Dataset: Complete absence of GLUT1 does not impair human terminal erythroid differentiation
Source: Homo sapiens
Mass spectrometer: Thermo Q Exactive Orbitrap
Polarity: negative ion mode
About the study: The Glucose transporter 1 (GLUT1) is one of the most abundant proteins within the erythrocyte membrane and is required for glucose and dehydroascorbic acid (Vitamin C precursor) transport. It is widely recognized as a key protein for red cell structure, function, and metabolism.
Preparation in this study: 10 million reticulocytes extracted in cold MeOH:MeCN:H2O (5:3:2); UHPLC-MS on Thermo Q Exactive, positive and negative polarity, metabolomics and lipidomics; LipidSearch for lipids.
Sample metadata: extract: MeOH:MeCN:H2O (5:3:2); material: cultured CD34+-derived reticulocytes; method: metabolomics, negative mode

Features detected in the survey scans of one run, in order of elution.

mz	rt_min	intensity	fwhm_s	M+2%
621.305	1.92	2.0e4	3	-
215.128	1.92	9.7e3	4	-
99.007	1.92	8.3e3	8	-
101.059	1.92	7.6e3	16	-
199.133	1.92	6.5e4	3	-
597.304	1.92	3.2e4	2	-
243.160	1.92	3.0e4	2	-
305.215	1.92	2.6e4	3	-
495.260	1.92	2.5e4	2	-
673.186	1.92	2.2e4	2	-
337.184	1.92	1.9e4	2	-
255.160	1.92	1.9e4	4	-
649.142	1.92	1.6e4	2	-
775.273	1.92	1.2e4	2	-
337.165	1.92	1.0e4	4	-
277.144	1.93	4.5e4	2	-
425.110	1.93	4.4e4	2	-
533.289	1.93	4.1e4	2	-
421.226	1.93	3.9e4	2	-
557.288	1.93	3.7e4	2	-
409.145	1.93	2.4e4	2	-
303.233	1.93	1.7e4	2	-
211.133	1.93	1.7e4	7	-
235.133	1.93	1.1e4	2	-
464.314	1.93	1.0e4	4	-
285.207	1.93	7.7e3	3	-
253.144	1.94	6.1e4	2	-
257.175	1.94	5.4e4	2	-
441.252	1.94	4.5e4	2	-
407.280	1.94	4.0e4	2	-
537.322	1.94	3.5e4	2	-
323.189	1.94	2.2e4	2	-
291.160	1.95	5.0e4	3	-
457.244	1.95	4.1e4	1	-
653.301	1.95	2.7e4	2	-
485.279	1.95	2.5e4	2	-
447.215	1.95	2.2e4	2	-
407.187	1.95	2.2e4	3	-
270.207	1.95	2.2e4	3	-
482.254	1.95	2.1e4	8	-
350.210	1.95	1.7e4	3	-
319.231	1.95	1.6e4	1	-
238.912	1.95	1.6e4	8	-
479.117	1.95	9.7e3	3	-
373.241	1.95	8.1e3	13	-
303.200	1.95	7.9e3	4	-
285.170	1.95	6.6e3	3	-
375.179	1.95	6.6e4	1	-
701.448	1.95	5.3e4	2	-
638.331	1.95	4.4e4	2	-
559.304	1.95	4.4e4	2	-
367.108	1.95	3.8e4	2	-
409.095	1.95	3.8e4	2	-
433.093	1.95	3.8e4	1	-
394.126	1.95	3.7e4	2	-
192.114	1.95	3.5e4	1	-
535.304	1.95	3.2e4	1	-
677.357	1.95	3.0e4	2	-
696.373	1.95	2.9e4	2	-
655.365	1.95	2.6e4	2	-
391.152	1.95	2.4e4	1	-
439.125	1.95	2.3e4	1	-
100.932	1.95	2.2e4	2	-
217.853	1.95	2.1e4	5	-
205.123	1.95	2.0e4	1	-
150.888	1.95	1.9e4	1	-
411.240	1.95	1.7e4	3	-
449.067	1.95	1.4e4	1	-
214.859	1.95	1.2e4	3	-
624.315	1.95	1.1e4	2	-
709.505	1.95	8.0e3	6	-
886.559	1.95	6.0e3	3	-
573.208	1.96	4.5e4	1	-
387.286	1.96	4.3e4	2	-
603.353	1.96	4.0e4	1	-
343.212	1.96	2.6e4	2	-
372.166	1.96	2.0e4	2	-
734.388	1.96	1.6e4	2	-
802.560	1.96	1.4e4	6	-
369.105	1.96	1.0e4	1	-
782.497	1.96	1.0e4	8	-
582.377	1.96	9.8e3	6	-
123.901	1.96	8.4e3	8	-
173.044	1.96	8.2e3	8	-
694.466	1.96	6.5e3	7	-
417.210	1.97	4.9e4	2	-
351.034	1.97	4.4e4	2	-
678.362	1.97	3.9e4	3	-
640.347	1.97	3.1e4	2	-
377.157	1.97	3.1e4	2	-
538.313	1.97	3.0e4	2	-
654.362	1.97	2.9e4	2	-
345.147	1.97	2.8e4	2	-
353.215	1.97	2.5e4	3	-
235.170	1.97	2.3e4	3	-
353.031	1.97	2.1e4	2	-
373.045	1.97	2.1e4	4	-
694.358	1.97	1.7e4	2	-
463.210	1.97	1.4e4	2	-
664.346	1.97	1.3e4	3	-
